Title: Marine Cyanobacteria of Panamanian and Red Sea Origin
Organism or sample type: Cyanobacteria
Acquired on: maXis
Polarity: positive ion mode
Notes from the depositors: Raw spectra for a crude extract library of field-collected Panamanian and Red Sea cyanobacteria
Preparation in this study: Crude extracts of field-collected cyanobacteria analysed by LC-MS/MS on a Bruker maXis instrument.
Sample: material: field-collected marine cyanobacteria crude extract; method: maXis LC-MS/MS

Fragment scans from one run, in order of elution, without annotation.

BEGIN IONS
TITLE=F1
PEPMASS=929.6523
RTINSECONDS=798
519.237 301
520.253 171
536.248 190
537.256 348
568.267 379
576.228 173
580.244 169
581.238 459
582.253 206
595.255 824
596.260 367
622.240 237
623.246 521
624.255 396
636.250 420
637.249 171
654.260 507
655.278 999
656.276 264
810.583 222
815.553 299
816.554 177
869.618 167
901.552 313
925.600 220
926.582 198
927.663 272
929.647 614
END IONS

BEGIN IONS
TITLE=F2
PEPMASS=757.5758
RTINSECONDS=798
146.114 87
174.124 57
181.163 69
211.125 67
299.062 109
371.102 59
404.231 68
431.246 86
432.241 163
433.251 110
504.320 54
515.375 63
516.390 59
519.376 69
533.318 75
545.370 58
562.380 78
645.448 94
714.586 77
739.578 84
754.507 62
754.574 71
754.620 128
755.469 53
755.512 69
755.613 65
755.734 92
757.570 999
END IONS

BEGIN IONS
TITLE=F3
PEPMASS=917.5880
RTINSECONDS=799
548.240 31
551.267 999
552.272 608
553.275 267
554.259 78
563.223 31
567.222 51
568.236 31
575.222 33
579.262 62
580.263 59
581.241 86
582.244 60
583.252 31
606.244 61
607.259 95
608.255 47
621.272 33
639.283 228
640.282 98
641.262 119
642.266 31
830.571 135
831.580 77
885.555 38
915.560 68
915.604 37
917.583 542
END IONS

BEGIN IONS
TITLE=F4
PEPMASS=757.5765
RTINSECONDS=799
136.109 52
146.118 196
161.098 82
172.112 56
247.836 76
258.177 81
285.011 53
405.258 55
431.258 122
432.235 148
515.303 82
515.379 146
516.382 76
533.323 94
543.361 69
561.393 88
562.386 81
645.447 131
646.448 97
724.574 61
739.674 65
754.547 87
754.590 64
754.735 60
755.562 77
755.618 113
755.685 63
757.571 999
END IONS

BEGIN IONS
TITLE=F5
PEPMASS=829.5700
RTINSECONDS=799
122.097 257
260.122 135
435.370 129
534.269 237
535.268 217
536.274 207
550.262 284
551.269 291
552.264 379
553.279 562
554.275 217
577.318 207
581.324 169
651.542 132
719.438 135
789.567 220
805.594 190
813.627 163
825.554 315
826.574 257
827.470 132
827.645 217
829.568 999
END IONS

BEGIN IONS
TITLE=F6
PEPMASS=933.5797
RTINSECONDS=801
519.234 133
520.246 152
537.250 117
539.264 119
563.233 126
568.266 346
569.281 122
576.222 133
581.236 198
582.251 131
595.254 353
596.267 246
622.243 235
623.252 508
624.250 186
625.272 138
635.279 117
636.243 599
637.258 308
638.269 166
654.255 355
655.272 847
656.283 518
847.569 143
901.554 136
902.541 179
930.633 281
933.575 999
END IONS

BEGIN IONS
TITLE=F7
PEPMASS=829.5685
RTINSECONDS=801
146.118 119
243.944 115
270.178 140
533.260 156
534.253 169
535.276 245
536.271 229
549.280 110
551.269 177
552.094 110
552.264 187
553.288 206
554.280 104
581.285 81
591.387 148
595.335 94
790.579 137
805.583 169
812.530 142
826.571 117
826.681 150
827.570 146
829.566 999
END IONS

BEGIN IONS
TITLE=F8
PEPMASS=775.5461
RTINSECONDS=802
146.116 97
164.149 41
221.082 84
255.168 45
265.073 62
267.088 138
268.084 54
279.125 45
285.097 94
291.090 45
335.218 69
344.269 44
533.300 42
551.281 88
571.713 45
587.466 45
663.406 220
664.411 145
666.400 55
681.614 58
717.516 45
719.466 62
772.553 78
772.660 51
772.709 48
773.390 60
773.587 112
775.539 999
END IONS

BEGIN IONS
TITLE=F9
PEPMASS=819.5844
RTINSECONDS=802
137.132 45
146.120 54
225.223 59
453.276 40
535.258 102
535.348 46
536.274 377
537.272 303
538.280 170
546.411 63
551.512 38
583.452 54
595.337 77
649.457 38
791.576 51
801.563 42
802.561 53
815.575 288
815.656 53
816.578 181
816.755 51
817.570 404
817.642 121
819.577 999
END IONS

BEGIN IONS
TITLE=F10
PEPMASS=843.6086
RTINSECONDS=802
146.118 297
251.090 237
270.233 209
279.085 370
305.145 196
477.325 209
477.442 187
509.270 180
517.276 161
546.249 193
564.261 310
565.263 243
566.252 240
567.289 354
568.277 180
569.260 389
570.287 272
673.451 168
731.488 300
785.591 272
811.527 224
825.556 199
826.562 269
828.592 212
840.673 354
841.573 164
841.630 338
841.690 999
END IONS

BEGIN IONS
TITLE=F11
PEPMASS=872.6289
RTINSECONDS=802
259.104 127
277.105 80
278.103 71
305.097 137
323.109 177
479.245 72
494.266 76
503.246 109
523.232 70
537.237 80
552.269 142
553.277 269
554.282 78
565.239 75
566.246 85
579.255 94
595.320 70
596.260 171
596.297 112
597.270 255
598.267 109
760.508 99
814.628 81
831.583 94
860.527 85
870.604 439
870.679 70
872.619 999
END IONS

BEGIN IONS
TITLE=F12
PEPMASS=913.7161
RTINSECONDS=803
551.264 999
552.270 594
553.271 123
579.253 60
580.260 37
607.253 67
639.282 232
640.284 45
830.566 78
831.572 46
913.709 135
END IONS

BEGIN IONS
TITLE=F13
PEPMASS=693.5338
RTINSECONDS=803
122.097 145
128.107 89
146.117 188
150.128 52
225.134 82
311.303 83
353.295 47
354.192 48
411.265 169
412.286 52
560.522 82
649.424 55
649.547 48
655.487 50
676.574 55
689.521 76
689.692 93
690.477 84
690.541 131
690.579 115
690.679 105
691.459 205
691.529 98
691.667 55
691.758 48
693.526 999
END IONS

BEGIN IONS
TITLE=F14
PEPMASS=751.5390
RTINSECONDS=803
95.083 60
118.123 64
146.118 233
203.046 80
263.092 55
276.160 75
313.274 56
335.153 58
381.153 79
381.193 75
469.285 59
488.388 56
495.286 113
497.311 196
523.317 72
709.371 134
711.379 106
712.397 80
720.585 60
732.675 59
747.514 97
748.553 107
748.656 94
749.492 88
749.531 166
749.635 77
749.678 56
751.529 999
END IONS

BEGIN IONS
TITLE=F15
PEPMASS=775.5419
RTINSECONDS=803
128.111 70
133.063 53
146.117 129
219.066 62
221.080 147
221.135 49
250.079 69
265.069 74
267.085 177
277.142 69
285.098 159
335.223 69
340.312 57
391.284 71
411.364 60
521.341 57
522.317 58
605.402 107
606.389 55
663.396 153
664.408 155
665.420 66
719.467 51
771.695 57
773.408 58
773.499 74
773.581 98
775.533 999
END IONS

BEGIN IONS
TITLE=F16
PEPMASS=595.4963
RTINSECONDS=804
122.098 929
128.106 520
146.117 999
231.117 590
507.968 590
552.429 390
553.438 409
554.438 789
557.468 659
575.504 639
576.489 469
581.592 439
592.418 929
592.554 460
592.868 380
593.414 409
593.468 799
593.521 619
593.563 679
593.607 879
END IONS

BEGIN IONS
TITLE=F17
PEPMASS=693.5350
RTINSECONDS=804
122.094 137
136.110 48
146.118 108
150.131 77
367.295 43
411.270 60
412.272 53
412.428 63
651.484 47
675.536 84
689.515 64
690.476 82
690.582 74
690.693 62
691.466 116
691.547 161
691.602 80
691.674 90
693.527 999
END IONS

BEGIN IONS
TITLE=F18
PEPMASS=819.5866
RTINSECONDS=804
146.112 63
161.113 40
239.094 55
425.377 43
448.215 38
451.382 39
456.445 48
535.261 94
536.271 217
537.280 207
538.269 123
637.535 55
735.466 37
761.605 39
783.535 60
801.561 49
815.572 323
816.582 150
816.719 51
817.437 46
817.577 191
817.627 227
819.577 999
END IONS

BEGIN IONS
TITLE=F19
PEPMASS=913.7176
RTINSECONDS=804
479.242 33
551.265 999
552.269 534
553.273 107
579.257 58
606.244 37
607.253 86
639.279 238
640.283 64
830.566 117
831.566 54
913.705 109
END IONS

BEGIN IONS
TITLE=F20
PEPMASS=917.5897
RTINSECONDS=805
551.267 999
552.271 641
553.274 153
554.277 35
579.260 50
607.255 52
639.280 224
640.284 84
830.570 89
831.573 36
917.579 497
END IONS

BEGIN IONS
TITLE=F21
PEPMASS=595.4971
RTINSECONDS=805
122.095 73
123.112 80
130.156 50
145.124 58
146.118 178
495.462 40
497.468 68
553.445 69
575.481 80
578.538 38
592.474 53
592.528 41
592.574 114
593.389 62
593.472 56
595.491 999
END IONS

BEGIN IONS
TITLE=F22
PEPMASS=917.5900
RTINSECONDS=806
551.267 999
552.272 657
553.274 184
579.260 64
607.254 77
639.281 229
640.285 97
830.569 89
831.573 53
917.579 669
END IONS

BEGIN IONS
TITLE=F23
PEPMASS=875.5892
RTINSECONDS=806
259.096 53
277.108 82
287.092 38
305.100 98
316.158 35
323.113 258
379.176 34
480.251 39
523.231 34
552.275 85
553.280 195
554.283 101
565.245 36
596.264 72
597.266 132
598.277 87
700.481 39
703.443 36
704.444 45
755.538 34
761.509 39
812.602 45
815.564 133
817.576 41
831.573 39
872.619 278
873.625 155
875.579 999
END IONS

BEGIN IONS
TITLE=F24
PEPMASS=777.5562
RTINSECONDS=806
128.108 59
146.115 56
179.067 103
221.081 48
239.110 71
240.193 68
247.056 47
265.070 130
267.083 186
279.154 61
287.268 67
293.206 48
413.382 50
497.308 61
524.329 67
550.403 77
589.335 47
605.401 54
606.394 50
663.410 72
664.403 99
717.540 110
774.487 50
774.570 104
774.652 61
774.702 59
775.530 560
777.549 999
END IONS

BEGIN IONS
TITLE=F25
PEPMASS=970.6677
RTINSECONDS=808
146.139 61
192.111 60
217.114 70
278.090 62
336.186 72
337.164 67
351.115 80
390.193 72
400.175 63
418.182 195
451.209 61
474.260 72
535.808 63
549.259 63
608.293 93
609.267 149
694.325 64
858.537 81
859.525 62
887.568 62
910.640 83
911.623 78
966.567 73
967.558 96
967.668 90
968.671 177
968.721 66
970.659 999
END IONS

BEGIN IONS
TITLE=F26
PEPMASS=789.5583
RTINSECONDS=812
122.098 48
128.152 54
219.137 40
233.142 45
235.095 69
236.104 54
279.089 111
288.148 42
347.217 51
348.185 53
434.329 54
437.263 44
505.285 70
508.293 64
547.295 62
548.409 85
565.296 242
613.479 59
617.406 77
674.461 134
677.427 338
678.446 81
729.526 52
730.527 44
785.501 60
786.587 260
787.588 176
789.549 999
END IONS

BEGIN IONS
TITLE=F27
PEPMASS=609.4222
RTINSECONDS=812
146.118 100
147.119 75
328.043 60
566.432 43
567.466 40
606.416 65
606.512 72
606.607 81
607.363 54
607.433 58
607.483 104
607.595 57
609.417 999
END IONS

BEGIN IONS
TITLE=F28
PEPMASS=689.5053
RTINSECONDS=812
108.079 44
118.117 54
122.096 97
128.107 114
136.111 51
146.118 85
335.126 66
353.125 49
365.301 50
465.244 234
466.252 116
543.439 50
577.374 165
578.369 119
579.383 77
674.613 61
675.583 48
685.478 75
685.651 64
686.374 49
686.622 58
686.657 64
686.717 64
687.447 74
687.517 137
687.652 103
689.495 999
END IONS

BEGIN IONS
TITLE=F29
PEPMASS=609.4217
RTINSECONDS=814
122.100 47
128.106 54
130.163 65
146.118 68
162.124 40
441.229 130
539.268 46
545.411 79
569.477 54
590.858 59
606.427 131
606.555 43
606.596 82
607.439 118
607.561 57
607.609 42
609.420 999
END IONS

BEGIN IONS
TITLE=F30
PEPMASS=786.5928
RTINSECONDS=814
146.118 192
186.123 86
207.107 97
217.085 80
233.080 96
235.093 179
279.089 411
280.094 210
297.096 215
353.162 92
505.278 130
561.357 92
565.299 132
566.318 95
617.408 138
618.414 123
619.415 94
672.442 84
673.464 132
674.473 81
675.486 129
677.426 415
678.434 175
729.533 213
730.536 187
731.531 95
784.574 284
786.588 999
END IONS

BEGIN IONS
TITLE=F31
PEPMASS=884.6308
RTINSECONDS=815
122.096 187
290.199 55
302.178 68
328.155 154
330.167 78
374.158 206
375.161 57
393.177 64
532.224 71
548.254 87
549.259 59
559.237 68
591.273 110
593.260 93
599.264 106
600.365 64
609.268 83
611.197 94
769.526 61
772.487 58
772.545 65
824.602 173
825.611 175
880.852 97
881.594 94
881.686 110
882.681 83
884.624 999
END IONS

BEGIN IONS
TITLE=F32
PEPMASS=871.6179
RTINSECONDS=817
221.085 107
245.074 92
245.103 81
259.096 290
287.088 308
305.102 225
306.106 93
323.112 331
324.112 104
360.139 76
362.157 89
379.169 181
519.388 81
520.376 104
553.277 158
593.272 93
594.317 307
595.325 738
596.325 330
794.585 78
867.578 123
867.629 79
867.679 88
868.565 214
868.637 122
869.483 78
869.615 131
871.608 999
END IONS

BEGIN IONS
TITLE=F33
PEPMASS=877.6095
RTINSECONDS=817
172.114 67
221.078 132
231.102 111
243.090 83
245.076 93
259.095 160
273.186 83
277.107 103
287.089 169
287.149 73
288.102 69
305.101 361
323.109 466
324.116 83
374.154 69
553.276 89
595.312 94
597.337 90
599.268 71
733.514 131
755.537 106
764.623 94
815.560 206
859.635 71
873.613 183
874.607 94
875.580 999
877.598 759
END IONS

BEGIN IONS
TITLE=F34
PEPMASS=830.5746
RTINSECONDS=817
122.094 196
146.115 385
444.261 199
489.268 275
507.253 216
520.260 168
521.293 182
535.279 227
551.253 306
551.297 302
552.266 772
552.363 203
553.277 539
563.297 405
581.309 776
582.307 409
789.567 999
790.572 292
805.596 577
806.592 368
807.601 182
815.579 261
817.566 237
824.666 268
826.576 251
827.679 398
828.351 209
830.567 982
END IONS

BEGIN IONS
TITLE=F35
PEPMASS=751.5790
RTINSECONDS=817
122.096 361
146.119 957
148.990 402
150.130 735
332.948 430
694.355 347
709.367 735
711.380 451
713.406 354
730.684 298
733.562 312
747.529 589
747.578 347
748.745 395
749.501 999
749.623 597
749.679 472
END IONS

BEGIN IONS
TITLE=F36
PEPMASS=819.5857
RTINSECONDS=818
107.091 7
146.120 11
392.286 7
418.253 9
419.209 7
423.356 8
438.278 8
536.262 7
537.274 10
544.237 9
550.404 8
551.434 7
577.321 8
578.302 8
595.327 12
596.338 8
775.552 12
776.549 7
791.584 10
792.582 8
793.573 8
801.587 7
815.327 7
816.538 8
817.438 8
817.568 17
817.700 11
819.578 999
END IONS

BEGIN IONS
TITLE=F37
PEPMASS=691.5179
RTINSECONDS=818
122.095 84
146.118 204
150.135 104
172.118 123
270.113 89
335.254 80
365.294 73
449.245 75
465.242 77
466.240 95
467.264 91
468.263 102
469.216 105
505.311 82
525.281 129
577.370 250
578.368 93
579.388 411
580.389 166
648.527 77
687.579 111
688.556 132
688.593 120
688.675 132
689.395 97
689.497 999
689.666 143
END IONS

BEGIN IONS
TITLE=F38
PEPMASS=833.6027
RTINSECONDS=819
551.259 5
552.267 11
553.276 6
581.312 10
582.314 5
790.574 7
805.596 7
806.611 7
815.581 5
830.567 15
831.569 7
831.623 9
833.594 999
END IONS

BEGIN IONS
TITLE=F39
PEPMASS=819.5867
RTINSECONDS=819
146.124 7
147.114 6
150.128 5
202.171 5
272.182 6
477.271 6
510.775 5
522.298 9
536.310 6
595.326 8
596.330 8
775.551 10
776.538 13
791.587 12
792.586 8
799.612 6
801.600 6
816.576 7
816.611 11
817.441 6
817.567 9
819.578 999
END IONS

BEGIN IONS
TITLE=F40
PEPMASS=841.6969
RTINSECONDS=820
251.090 356
279.083 522
291.196 379
297.104 379
320.228 379
411.244 247
492.216 224
504.193 350
505.220 603
567.234 855
585.409 224
587.446 264
649.468 436
691.507 230
739.531 356
783.574 310
786.580 281
793.914 333
801.589 270
802.586 304
837.541 689
837.599 551
838.575 253
839.547 253
839.918 367
841.696 999
END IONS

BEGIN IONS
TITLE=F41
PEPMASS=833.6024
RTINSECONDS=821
481.300 5
563.302 6
564.331 7
581.309 12
582.307 6
789.560 8
805.595 6
806.605 7
829.561 5
830.564 6
831.560 17
831.600 9
833.593 999
END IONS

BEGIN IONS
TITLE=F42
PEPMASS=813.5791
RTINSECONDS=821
146.117 268
163.146 193
534.257 341
535.267 999
536.271 248
537.256 159
562.454 121
698.478 170
775.540 190
791.600 245
809.610 231
810.656 141
811.583 176
811.627 110
END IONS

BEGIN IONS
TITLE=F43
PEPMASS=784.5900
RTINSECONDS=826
146.115 192
187.078 145
189.093 84
205.086 98
207.098 113
231.085 82
233.077 178
233.191 92
235.099 65
251.093 198
269.105 76
279.086 999
289.148 97
297.099 353
325.168 82
353.161 165
503.334 95
505.278 174
553.452 90
565.302 77
595.431 97
617.400 107
677.427 73
708.530 95
729.523 151
730.527 83
781.552 94
781.606 87
END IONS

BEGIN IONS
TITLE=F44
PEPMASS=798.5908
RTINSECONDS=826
122.095 34
146.116 45
149.100 54
177.163 58
231.194 54
319.229 54
363.216 45
505.348 53
554.360 50
574.329 49
575.332 72
615.500 39
686.462 171
687.460 149
688.464 33
778.639 36
795.527 38
795.617 74
796.518 71
796.587 40
796.788 36
798.589 999
END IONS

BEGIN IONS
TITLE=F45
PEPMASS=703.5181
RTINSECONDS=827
128.115 58
146.118 121
298.103 78
325.206 62
367.140 71
479.258 61
480.262 51
591.385 145
592.393 136
593.385 74
699.527 52
700.466 57
700.502 52
700.551 59
700.592 75
700.685 92
701.469 148
701.516 155
701.605 131
701.682 97
703.511 999
END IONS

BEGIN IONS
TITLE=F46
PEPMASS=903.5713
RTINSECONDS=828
236.177 65
519.251 58
531.245 43
533.215 46
534.208 53
547.237 102
565.248 98
566.247 84
575.236 86
576.238 68
584.268 51
591.263 117
592.263 86
593.244 123
607.260 375
608.255 210
609.261 91
610.275 46
624.262 138
625.268 668
626.269 336
627.272 88
628.292 53
900.663 78
901.568 99
901.581 66
901.686 55
903.568 999
END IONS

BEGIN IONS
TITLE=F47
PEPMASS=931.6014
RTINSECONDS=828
503.244 187
521.256 125
522.267 139
547.236 142
565.250 336
566.250 146
566.286 155
567.258 121
591.263 181
592.274 140
593.273 305
594.280 207
595.258 120
607.254 298
608.255 207
609.269 224
621.270 136
650.266 146
651.281 277
652.293 257
653.304 335
654.303 198
655.285 127
886.567 150
887.562 128
928.696 149
929.580 413
931.599 999
END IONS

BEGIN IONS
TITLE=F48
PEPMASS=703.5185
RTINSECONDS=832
146.120 14
286.144 14
335.215 14
367.136 16
368.147 12
461.252 27
479.264 93
480.270 26
535.329 13
591.388 383
592.394 94
593.397 18
647.451 13
701.548 12
703.514 999
END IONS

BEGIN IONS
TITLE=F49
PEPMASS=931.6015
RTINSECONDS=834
367.254 62
503.231 101
503.260 124
521.250 152
564.231 62
565.244 241
566.294 103
567.261 172
568.270 143
593.279 220
594.275 106
595.276 105
607.255 147
608.267 138
637.266 72
638.265 76
653.302 224
654.301 129
655.270 108
799.556 128
841.509 62
843.535 65
873.553 75
885.549 157
886.559 92
901.551 94
929.588 210
931.598 999
END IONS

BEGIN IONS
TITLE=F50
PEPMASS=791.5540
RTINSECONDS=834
108.079 41
146.116 76
258.159 77
297.088 72
569.302 73
787.571 37
788.591 55
789.580 197
789.704 47
791.551 999
END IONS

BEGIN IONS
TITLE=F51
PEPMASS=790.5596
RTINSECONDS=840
122.097 112
123.100 82
127.124 58
128.107 999
129.111 163
130.160 297
163.153 52
211.096 48
495.264 73
496.274 42
551.321 76
615.498 40
663.457 57
664.465 150
747.526 62
786.516 57
786.568 35
787.382 41
END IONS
